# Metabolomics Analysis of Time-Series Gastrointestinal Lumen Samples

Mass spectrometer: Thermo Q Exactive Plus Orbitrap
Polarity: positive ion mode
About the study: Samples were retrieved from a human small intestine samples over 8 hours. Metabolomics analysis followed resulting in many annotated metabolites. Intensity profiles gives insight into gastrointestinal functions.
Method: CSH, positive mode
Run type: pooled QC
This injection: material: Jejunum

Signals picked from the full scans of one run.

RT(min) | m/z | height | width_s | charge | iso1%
5.14 | 125.0003 | 2.4e5 | 5 | - | -
5.14 | 184.8905 | 2.4e5 | 5 | - | -
5.14 | 717.9275 | 2.4e5 | 3 | - | -
5.14 | 1160.3387 | 2.2e5 | 4 | 2 | 86
5.14 | 1200.3513 | 2.2e5 | 2 | - | -
5.14 | 1118.3581 | 1.1e6 | 3 | 2 | 110
5.14 | 1477.6547 | 3.6e5 | 3 | 2 | 96
5.14 | 304.1773 | 3.4e5 | 5 | - | -
5.14 | 717.9590 | 2.7e5 | 3 | - | -
5.14 | 794.5607 | 2.2e5 | 4 | - | -
5.15 | 1131.8627 | 4.9e5 | 3 | 2 | 100
5.15 | 1152.3545 | 4.0e5 | 4 | 2 | 139
5.15 | 774.5724 | 2.3e5 | 3 | - | -
5.15 | 1524.1474 | 2.0e5 | 4 | 1 | 49
5.15 | 805.0552 | 1.9e5 | 4 | - | -
5.16 | 768.5552 | 3.1e5 | 2 | - | -
5.16 | 828.0523 | 2.5e5 | 5 | - | -
5.16 | 623.3889 | 2.5e5 | 2 | - | -
5.16 | 1127.3499 | 1.9e5 | 4 | 2 | 136
5.16 | 184.8954 | 1.6e5 | 5 | - | -
5.17 | 773.5700 | 6.4e5 | 4 | 2 | 57
5.17 | 797.5326 | 4.1e5 | 6 | - | -
5.17 | 808.0653 | 3.8e5 | 5 | - | -
5.17 | 841.5582 | 2.8e5 | 4 | 2 | 67
5.17 | 799.5349 | 1.8e5 | 5 | - | -
5.17 | 196.1803 | 1.7e5 | 5 | - | -
5.17 | 766.5557 | 1.4e5 | 4 | - | -
5.17 | 875.5518 | 4.5e5 | 7 | 1 | 57
5.17 | 943.5389 | 2.1e5 | 4 | - | -
5.17 | 383.3672 | 1.8e5 | 4 | - | -
5.17 | 823.5422 | 1.4e5 | 3 | - | -
5.18 | 769.0568 | 1.6e5 | 5 | - | -
5.19 | 806.5708 | 9.9e5 | 4 | - | -
5.20 | 960.6657 | 2.0e5 | 3 | 1 | 49
5.20 | 787.5983 | 1.6e5 | 4 | - | -
5.20 | 413.3794 | 3.7e5 | 4 | 1 | 39
5.20 | 214.1098 | 3.2e5 | 11 | - | -
5.20 | 965.6220 | 2.9e5 | 3 | 1 | 55
5.20 | 720.5566 | 2.7e5 | 4 | - | -
5.22 | 214.1451 | 5.7e5 | 9 | - | -
5.23 | 139.1235 | 6.6e5 | 2 | - | -
5.23 | 449.3393 | 2.8e5 | 21 | 1 | 31
5.24 | 607.3936 | 2.9e5 | 4 | 1 | 40
5.24 | 624.4209 | 2.0e5 | 4 | 1 | 43
5.24 | 214.1128 | 1.7e5 | 4 | - | -
5.24 | 158.0352 | 1.4e5 | 21 | - | -
5.25 | 694.4991 | 5.6e5 | 4 | 1 | 45
5.25 | 708.5147 | 5.2e5 | 4 | 1 | 42
5.25 | 652.4525 | 4.7e5 | 4 | 1 | 45
5.25 | 142.0043 | 3.8e5 | 11 | - | -
5.25 | 673.5459 | 2.6e5 | 4 | 1 | 46
5.25 | 640.5902 | 2.1e5 | 5 | 1 | 41
5.25 | 687.5620 | 2.1e5 | 4 | 1 | 60
5.25 | 509.5062 | 1.7e5 | 3 | - | -
5.25 | 629.3756 | 1.6e5 | 3 | - | -
5.26 | 586.4407 | 2.9e5 | 4 | 1 | 42
5.26 | 631.4988 | 2.1e5 | 3 | 1 | 47
5.27 | 213.2285 | 1.6e5 | 5 | - | -
5.27 | 214.9578 | 1.5e5 | 6 | - | -
5.27 | 796.5888 | 1.7e5 | 4 | 1 | 53
5.28 | 808.5884 | 3.6e5 | 7 | 1 | 50
5.29 | 746.5727 | 8.7e5 | 5 | 1 | 54
5.29 | 874.5588 | 3.2e5 | 6 | - | -
5.29 | 787.5980 | 2.6e5 | 5 | - | -
5.29 | 196.1809 | 1.9e5 | 8 | - | -
5.30 | 214.0359 | 5.0e5 | 5 | - | -
5.31 | 806.5706 | 9.6e5 | 5 | - | -
5.31 | 569.3841 | 1.8e5 | 2 | 1 | 24
5.31 | 720.5803 | 1.7e5 | 5 | 1 | 59
5.31 | 445.3692 | 1.6e5 | 5 | - | -
5.31 | 547.4014 | 1.6e5 | 4 | - | -
5.32 | 430.3821 | 7.0e5 | 4 | 1 | 37
5.32 | 214.1491 | 6.7e5 | 14 | - | -
5.32 | 435.3234 | 6.0e5 | 16 | 1 | 41
5.32 | 592.4599 | 1.9e5 | 3 | - | -
5.32 | 214.0679 | 1.7e5 | 9 | - | -
5.33 | 336.2523 | 1.8e5 | 14 | - | -
5.33 | 214.1164 | 1.6e5 | 7 | - | -
5.33 | 452.3643 | 1.5e5 | 4 | - | -
5.36 | 472.9040 | 2.8e5 | 18 | - | -
5.36 | 466.8870 | 1.8e5 | 17 | - | -
5.36 | 139.1235 | 7.1e5 | 31 | - | -
5.36 | 125.1078 | 3.4e5 | 132 | - | -
5.36 | 546.4879 | 1.8e5 | 4 | 1 | 25
5.36 | 218.9207 | 1.7e5 | 19 | - | -
5.36 | 803.5454 | 1.5e5 | 4 | - | -
5.36 | 217.1057 | 1.4e5 | 5 | - | -
5.36 | 812.6102 | 1.4e5 | 3 | - | -
5.37 | 429.2418 | 6.7e5 | 12 | 1 | 24
5.37 | 524.5057 | 1.9e5 | 4 | 1 | 21
5.37 | 346.8822 | 1.5e5 | 9 | - | -
5.38 | 398.8993 | 1.5e5 | 10 | - | -
5.39 | 352.8991 | 2.5e5 | 18 | - | -
5.39 | 608.8792 | 2.2e5 | 13 | - | -
5.39 | 766.5833 | 2.5e5 | 7 | - | -
5.39 | 318.2418 | 2.2e5 | 13 | - | -
5.39 | 424.8983 | 1.8e5 | 13 | - | -
5.39 | 396.4216 | 1.6e5 | 3 | - | -
5.40 | 187.0624 | 3.4e5 | 51 | - | -
5.40 | 420.8867 | 3.1e5 | 19 | - | -
5.40 | 540.8915 | 2.6e5 | 17 | - | -
5.40 | 278.8945 | 1.9e5 | 18 | - | -
5.40 | 239.2257 | 1.5e5 | 8 | - | -
5.41 | 362.9277 | 5.3e5 | 19 | - | -
5.42 | 288.9232 | 6.5e5 | 20 | - | -
5.42 | 214.0299 | 4.4e5 | 7 | - | -
5.42 | 220.9352 | 2.8e5 | 19 | - | -
5.42 | 225.2101 | 2.2e5 | 15 | - | -
5.42 | 576.4995 | 1.9e5 | 5 | 1 | 19
5.42 | 554.5170 | 1.8e5 | 3 | - | -
5.43 | 214.1062 | 5.3e5 | 49 | - | -
5.43 | 214.0714 | 3.1e5 | 4 | - | -
5.43 | 744.6013 | 5.2e5 | 5 | 1 | 52
5.43 | 768.5940 | 3.7e5 | 4 | 1 | 41
5.43 | 606.5119 | 2.5e5 | 3 | - | -
5.43 | 488.8745 | 2.0e5 | 11 | - | -
5.43 | 611.4670 | 1.7e5 | 4 | - | -
5.43 | 534.8747 | 1.6e5 | 13 | - | -
5.43 | 214.1200 | 1.5e5 | 3 | - | -
5.43 | 214.0645 | 1.4e5 | 5 | - | -
5.44 | 810.6047 | 7.7e5 | 10 | 1 | 55
5.44 | 214.0340 | 7.0e5 | 26 | 1 | 12
5.44 | 430.9154 | 6.1e5 | 18 | - | -
5.44 | 279.2332 | 3.9e5 | 4 | 1 | 23
5.44 | 882.6111 | 2.4e5 | 4 | 1 | 54
5.44 | 214.1130 | 1.5e5 | 5 | - | -
5.44 | 196.1800 | 1.5e5 | 6 | - | -
5.44 | 211.1945 | 1.5e5 | 4 | - | -
5.44 | 366.3745 | 1.5e5 | 6 | - | -
5.44 | 656.5280 | 1.4e5 | 4 | - | -
5.45 | 216.9235 | 5.0e5 | 18 | - | -
5.45 | 698.5747 | 4.8e5 | 4 | 1 | 53
5.45 | 605.5539 | 3.0e5 | 3 | 1 | 57
5.45 | 794.6089 | 2.6e5 | 4 | 1 | 46
5.45 | 782.5717 | 1.4e5 | 3 | 1 | 29
5.46 | 294.9401 | 2.5e5 | 18 | - | -
5.46 | 416.3175 | 3.1e5 | 3 | 1 | 35
5.46 | 140.0687 | 1.9e5 | 7 | - | -
5.46 | 180.1026 | 1.4e5 | 2 | - | -
5.47 | 834.6045 | 6.2e5 | 6 | 1 | 53
5.47 | 676.5540 | 6.1e5 | 5 | 1 | 47
5.47 | 860.6647 | 1.9e5 | 2 | - | -
5.47 | 520.4384 | 1.6e5 | 6 | - | -
5.47 | 383.3648 | 1.5e5 | 2 | - | -
5.48 | 158.9647 | 2.6e5 | 19 | - | -
5.48 | 213.2285 | 1.4e5 | 8 | - | -
5.48 | 598.8506 | 1.4e5 | 12 | - | -
5.49 | 214.9578 | 1.4e5 | 8 | - | -
5.50 | 214.1018 | 9.8e5 | 12 | - | -
5.50 | 320.2574 | 3.5e5 | 20 | - | -
5.50 | 356.9108 | 3.0e5 | 19 | - | -
5.50 | 214.1094 | 2.7e5 | 7 | - | -
5.50 | 214.0679 | 2.0e5 | 5 | - | -
5.52 | 196.1599 | 1.6e5 | 17 | - | -
5.53 | 422.3280 | 1.8e5 | 4 | - | -
5.53 | 298.2752 | 1.8e5 | 8 | - | -
5.53 | 460.2712 | 1.4e5 | 4 | - | -
5.54 | 756.5546 | 6.5e5 | 3 | 1 | 43
5.54 | 863.5037 | 6.1e5 | 7 | 1 | 44
5.54 | 343.3331 | 4.0e5 | 16 | 1 | 24
5.54 | 931.4911 | 3.9e5 | 3 | 1 | 43
5.54 | 359.3283 | 2.5e5 | 5 | - | -
5.54 | 853.4749 | 1.9e5 | 3 | - | -
5.54 | 999.4782 | 1.6e5 | 4 | - | -
5.54 | 637.4826 | 5.3e5 | 4 | 1 | 47
5.54 | 214.0306 | 5.3e5 | 4 | - | -
5.54 | 393.2917 | 4.0e5 | 22 | - | -
5.54 | 282.2803 | 3.5e5 | 15 | - | -
5.54 | 226.2178 | 3.3e5 | 23 | - | -
5.54 | 188.0548 | 2.9e5 | 23 | - | -
5.54 | 795.5864 | 2.5e5 | 2 | - | -
5.54 | 1181.7792 | 2.5e5 | 3 | 2 | 118
5.54 | 789.5013 | 1.8e5 | 2 | - | -
5.54 | 744.5963 | 1.7e5 | 3 | - | -
5.54 | 606.5114 | 1.6e5 | 3 | - | -
5.54 | 659.5384 | 1.6e5 | 2 | - | -
5.54 | 564.5370 | 1.5e5 | 3 | - | -
5.54 | 138.1281 | 1.4e5 | 3 | - | -
5.55 | 464.3753 | 9.5e5 | 26 | 1 | 34
5.55 | 1524.0766 | 8.4e5 | 3 | 1 | 95
5.55 | 717.5932 | 7.6e5 | 3 | 1 | 46
5.55 | 236.1685 | 5.6e5 | 5 | - | -
5.55 | 1546.0581 | 4.8e5 | 3 | 1 | 94
5.55 | 144.8814 | 4.7e5 | 4 | - | -
5.55 | 144.8850 | 3.0e5 | 4 | - | -
5.55 | 824.6414 | 2.9e5 | 2 | 1 | 57
5.55 | 423.4001 | 2.6e5 | 3 | 1 | 25
5.55 | 1193.8092 | 2.5e5 | 2 | - | -
5.55 | 192.1463 | 2.5e5 | 5 | - | -
5.55 | 1568.0385 | 2.5e5 | 5 | 1 | 105
5.55 | 350.2555 | 2.4e5 | 7 | - | -
5.55 | 294.2439 | 2.1e5 | 5 | - | -
5.55 | 716.6213 | 1.9e5 | 2 | - | -
5.55 | 857.4868 | 1.9e5 | 4 | - | -
5.55 | 145.1324 | 1.9e5 | 3 | - | -
5.55 | 315.2113 | 1.6e5 | 2 | - | -
5.55 | 780.6374 | 1.4e5 | 2 | - | -
5.55 | 385.3804 | 1.4e5 | 5 | - | -
5.56 | 296.2597 | 8.1e5 | 24 | 1 | 24
5.56 | 1512.1343 | 5.2e5 | 4 | - | -
5.56 | 475.4160 | 5.0e5 | 4 | 1 | 28
5.56 | 1519.1204 | 4.5e5 | 2 | 1 | 77
5.56 | 192.1406 | 4.2e5 | 4 | - | -
5.56 | 327.2908 | 2.8e5 | 4 | - | -
5.56 | 241.1745 | 2.7e5 | 23 | - | -
5.56 | 759.5760 | 2.6e5 | 6 | - | -
5.56 | 1220.8369 | 2.5e5 | 2 | 1 | 95
5.56 | 450.3596 | 2.4e5 | 7 | - | -
5.56 | 481.2942 | 2.4e5 | 2 | - | -
5.56 | 562.5222 | 2.3e5 | 4 | - | -
5.56 | 192.3920 | 2.0e5 | 4 | - | -
5.56 | 280.2646 | 7.1e5 | 19 | 1 | 20
5.56 | 135.1021 | 5.5e5 | 117 | - | -
5.56 | 341.3178 | 3.0e5 | 27 | - | -
5.56 | 576.5374 | 2.5e5 | 3 | - | -
5.56 | 416.3750 | 1.7e5 | 23 | - | -
5.57 | 214.1024 | 9.8e5 | 8 | - | -
5.57 | 214.1475 | 7.3e5 | 15 | - | -
5.58 | 1511.1317 | 5.7e5 | 4 | - | -
5.58 | 805.6289 | 2.9e5 | 5 | - | -
5.58 | 419.3534 | 1.6e5 | 3 | - | -
5.59 | 1279.9199 | 3.0e5 | 3 | - | -
5.59 | 1264.8993 | 2.8e5 | 3 | 1 | 93
5.59 | 1513.1381 | 2.5e5 | 4 | - | -
5.59 | 214.9577 | 1.7e5 | 2 | - | -
5.59 | 530.4800 | 1.5e5 | 4 | - | -
5.59 | 190.1435 | 1.0e6 | 5 | 2 | 12
5.59 | 190.3943 | 4.8e5 | 5 | - | -
5.59 | 198.1775 | 3.3e5 | 21 | - | -
5.59 | 1555.0951 | 3.0e5 | 2 | 1 | 103
5.59 | 1533.1130 | 2.7e5 | 4 | 1 | 95
5.59 | 1520.1635 | 2.2e5 | 3 | 1 | 102
5.59 | 1175.8094 | 2.1e5 | 2 | - | -
5.59 | 213.2285 | 1.8e5 | 2 | - | -
5.59 | 1278.9163 | 1.8e5 | 3 | - | -
5.59 | 180.1025 | 1.5e5 | 3 | - | -
5.60 | 190.1490 | 6.5e5 | 5 | 2 | 12
5.60 | 804.6265 | 6.3e5 | 4 | - | -
5.60 | 1199.7780 | 5.3e5 | 4 | 1 | 92
5.60 | 184.0741 | 3.0e5 | 5 | - | -
5.60 | 190.3998 | 2.9e5 | 5 | - | -
5.60 | 535.4354 | 1.9e5 | 3 | - | -
5.60 | 1216.7567 | 1.9e5 | 3 | - | -
5.60 | 153.1392 | 1.8e5 | 33 | - | -
5.61 | 818.6415 | 6.0e5 | 5 | 1 | 38
5.61 | 1542.1503 | 3.6e5 | 2 | 1 | 88
5.61 | 772.0806 | 2.8e5 | 4 | - | -
5.62 | 783.0722 | 8.3e5 | 3 | - | -
5.62 | 1162.3629 | 1.6e5 | 2 | 2 | 118
5.62 | 138.0919 | 1.5e5 | 2 | - | -
5.63 | 798.5448 | 5.3e5 | 4 | 1 | 69
5.63 | 840.5297 | 4.1e5 | 3 | 1 | 58
5.63 | 817.0664 | 1.7e5 | 3 | - | -
5.63 | 522.5995 | 5.5e5 | 4 | 1 | 40
5.63 | 918.5465 | 4.9e5 | 4 | 1 | 52
5.63 | 766.6219 | 3.4e5 | 4 | 1 | 36
5.63 | 986.5339 | 2.3e5 | 4 | - | -
5.63 | 823.0366 | 1.4e5 | 4 | - | -
5.63 | 867.5479 | 1.4e5 | 3 | - | -
5.64 | 214.1163 | 1.6e5 | 5 | - | -
5.66 | 746.5727 | 1.9e5 | 5 | - | -
5.66 | 196.1808 | 1.6e5 | 8 | - | -
5.66 | 566.4829 | 5.0e5 | 4 | 1 | 36
5.66 | 214.0747 | 5.0e5 | 9 | - | -
5.66 | 660.5593 | 2.2e5 | 5 | 1 | 44
5.66 | 561.5281 | 1.7e5 | 4 | - | -
5.67 | 214.0343 | 6.8e5 | 14 | - | -
5.67 | 561.4516 | 5.6e5 | 4 | 1 | 41
5.67 | 832.5866 | 3.2e5 | 5 | 1 | 48
5.67 | 556.4961 | 1.8e5 | 3 | - | -
5.67 | 214.1129 | 1.4e5 | 2 | - | -
5.68 | 637.4829 | 2.7e5 | 4 | - | -
5.68 | 803.5710 | 1.8e5 | 2 | - | -
5.68 | 180.1027 | 1.5e5 | 2 | - | -
5.68 | 577.4251 | 1.4e5 | 3 | - | -
5.69 | 563.4700 | 2.2e5 | 4 | 1 | 43
5.70 | 214.1026 | 9.2e5 | 8 | - | -
5.70 | 608.5282 | 1.9e5 | 5 | - | -
5.70 | 214.1096 | 3.2e5 | 18 | - | -
5.70 | 301.1957 | 2.0e5 | 49 | - | -
5.70 | 214.0680 | 1.6e5 | 4 | - | -
5.70 | 639.6431 | 1.5e5 | 4 | - | -
5.71 | 561.5072 | 9.9e5 | 4 | 1 | 22
5.71 | 214.1444 | 4.2e5 | 7 | - | -
5.72 | 625.6270 | 2.0e5 | 4 | 1 | 50
5.73 | 196.1809 | 1.7e5 | 5 | - | -
5.73 | 576.4778 | 1.7e5 | 3 | - | -
5.73 | 539.5251 | 8.3e5 | 4 | 1 | 21
5.73 | 520.5109 | 8.1e5 | 4 | 1 | 34
5.73 | 318.2418 | 2.3e5 | 20 | - | -
5.73 | 696.5803 | 1.6e5 | 3 | 1 | 27
5.74 | 748.5884 | 3.6e5 | 5 | - | -
5.74 | 533.4791 | 1.9e5 | 3 | - | -
5.77 | 876.5742 | 3.2e5 | 6 | - | -
5.77 | 749.5914 | 1.5e5 | 4 | - | -
5.77 | 808.5866 | 9.1e5 | 5 | 1 | 47
5.78 | 422.3282 | 1.6e5 | 3 | - | -
5.79 | 196.1807 | 1.5e5 | 7 | - | -
5.79 | 214.1007 | 9.9e5 | 16 | - | -
5.79 | 142.0043 | 3.8e5 | 2 | - | -
5.79 | 789.6142 | 2.1e5 | 7 | - | -
5.79 | 877.5774 | 1.6e5 | 5 | - | -
5.79 | 610.5432 | 1.6e5 | 3 | 1 | 26
5.79 | 297.2914 | 1.5e5 | 5 | - | -
5.80 | 587.4671 | 7.5e5 | 4 | 1 | 40
5.80 | 139.1235 | 6.6e5 | 4 | - | -
5.80 | 586.5196 | 3.9e5 | 5 | 1 | 45
5.80 | 582.5118 | 3.7e5 | 4 | 1 | 29
5.80 | 449.3393 | 2.9e5 | 13 | - | -
5.80 | 198.1784 | 2.1e5 | 4 | - | -
5.80 | 745.6252 | 1.6e5 | 5 | 1 | 56
5.80 | 144.1752 | 1.6e5 | 22 | - | -
5.80 | 603.4412 | 1.4e5 | 5 | - | -
5.81 | 214.1477 | 6.8e5 | 12 | 1 | 12
5.81 | 214.0307 | 5.5e5 | 6 | - | -
5.81 | 172.2067 | 1.9e5 | 25 | - | -
5.81 | 214.9574 | 1.7e5 | 3 | - | -
5.82 | 564.5374 | 2.7e5 | 5 | 1 | 52
5.83 | 198.1775 | 3.2e5 | 11 | - | -
5.83 | 186.2225 | 1.3e5 | 8 | - | -
5.84 | 574.5193 | 1.5e5 | 2 | - | -
5.86 | 762.5618 | 9.0e5 | 4 | 1 | 54
5.86 | 720.5146 | 8.1e5 | 4 | 1 | 47
5.86 | 776.5775 | 7.3e5 | 4 | 1 | 54
5.86 | 964.7856 | 2.3e5 | 6 | - | -
5.86 | 936.7537 | 2.0e5 | 6 | 1 | 68
5.86 | 436.3289 | 1.9e5 | 16 | - | -
5.86 | 792.5999 | 1.7e5 | 4 | 1 | 28
5.87 | 692.4831 | 6.5e5 | 4 | 1 | 54
5.87 | 663.4990 | 2.8e5 | 7 | 1 | 49
5.87 | 675.4566 | 2.1e5 | 4 | 1 | 60
5.87 | 424.8984 | 1.9e5 | 20 | - | -
5.87 | 466.8870 | 1.6e5 | 14 | - | -
5.87 | 658.5434 | 1.4e5 | 5 | - | -
5.87 | 547.3478 | 3.2e5 | 4 | 1 | 46
5.88 | 225.2101 | 2.4e5 | 22 | - | -
5.88 | 214.0679 | 2.1e5 | 15 | - | -
5.88 | 214.1165 | 1.6e5 | 11 | - | -
5.89 | 225.1970 | 1.9e5 | 14 | - | -
5.89 | 603.3144 | 1.8e5 | 4 | 1 | 48
5.89 | 278.8945 | 1.7e5 | 15 | - | -
5.89 | 239.2256 | 1.6e5 | 18 | - | -
5.89 | 196.1807 | 1.5e5 | 7 | - | -
5.90 | 608.5274 | 5.1e5 | 5 | 1 | 56
5.90 | 593.4565 | 4.8e5 | 5 | 1 | 55
5.90 | 629.4572 | 3.6e5 | 4 | 1 | 28
5.90 | 668.6220 | 3.5e5 | 4 | 1 | 38
5.90 | 941.7098 | 3.0e5 | 7 | 1 | 52
5.90 | 803.5466 | 2.8e5 | 12 | - | -
5.90 | 636.5587 | 2.2e5 | 5 | 1 | 60
5.90 | 200.1928 | 1.8e5 | 19 | - | -
5.90 | 965.7891 | 1.7e5 | 4 | - | -
5.90 | 588.5013 | 6.2e5 | 5 | 1 | 36
5.90 | 652.5540 | 4.8e5 | 4 | 1 | 46
5.90 | 320.2574 | 3.4e5 | 22 | - | -
5.90 | 969.7397 | 2.0e5 | 3 | 1 | 64
5.91 | 356.9107 | 2.7e5 | 21 | - | -
5.92 | 214.0313 | 6.6e5 | 3 | - | -
5.93 | 616.5339 | 4.7e5 | 5 | 1 | 42
5.93 | 602.5200 | 2.7e5 | 5 | 1 | 46
5.93 | 220.9352 | 2.6e5 | 23 | - | -
5.93 | 294.9401 | 2.3e5 | 22 | - | -
5.93 | 258.1508 | 1.7e5 | 11 | - | -
5.93 | 534.8747 | 1.6e5 | 12 | - | -
5.94 | 560.4732 | 1.1e6 | 5 | 1 | 37
5.94 | 288.9232 | 6.1e5 | 23 | - | -
5.94 | 515.4151 | 3.6e5 | 4 | 1 | 31
5.94 | 420.8867 | 3.3e5 | 20 | - | -
5.94 | 532.4416 | 9.5e5 | 5 | 1 | 35
5.94 | 774.6041 | 4.8e5 | 7 | 1 | 50
5.94 | 158.9647 | 3.1e5 | 21 | - | -
5.94 | 540.8916 | 3.0e5 | 22 | - | -
5.94 | 553.3707 | 2.1e5 | 5 | 1 | 45
5.94 | 196.1809 | 1.8e5 | 6 | - | -
5.95 | 721.5635 | 7.5e5 | 4 | 1 | 56
5.95 | 537.5377 | 6.0e5 | 5 | 1 | 52
5.95 | 216.9235 | 4.8e5 | 22 | - | -
5.95 | 540.5373 | 4.3e5 | 4 | 1 | 38
5.95 | 472.9039 | 3.3e5 | 22 | - | -
5.95 | 562.5193 | 3.2e5 | 4 | 1 | 35
5.95 | 582.5960 | 2.8e5 | 4 | 1 | 39
5.95 | 214.0713 | 2.8e5 | 30 | - | -
5.95 | 624.6430 | 2.6e5 | 4 | 1 | 48
5.95 | 283.2757 | 2.3e5 | 51 | - | -
5.95 | 638.6583 | 2.3e5 | 4 | 1 | 49
5.95 | 804.5501 | 1.6e5 | 7 | - | -
5.95 | 346.8822 | 1.5e5 | 13 | - | -
5.95 | 217.1057 | 1.5e5 | 10 | - | -
5.96 | 429.2419 | 7.3e5 | 22 | 1 | 25
5.96 | 279.2331 | 4.4e5 | 5 | 1 | 29
5.96 | 559.5193 | 2.6e5 | 4 | 1 | 39
5.96 | 436.3289 | 1.8e5 | 4 | - | -
5.96 | 252.0467 | 1.4e5 | 7 | - | -
5.97 | 362.9277 | 6.7e5 | 22 | - | -
5.97 | 749.6513 | 1.6e5 | 3 | - | -
5.97 | 606.5476 | 1.4e5 | 5 | - | -
5.97 | 214.0333 | 6.9e5 | 8 | - | -
5.97 | 706.6009 | 4.4e5 | 5 | 1 | 55
5.97 | 142.9968 | 2.8e5 | 68 | - | -
5.97 | 242.1218 | 2.3e5 | 25 | - | -
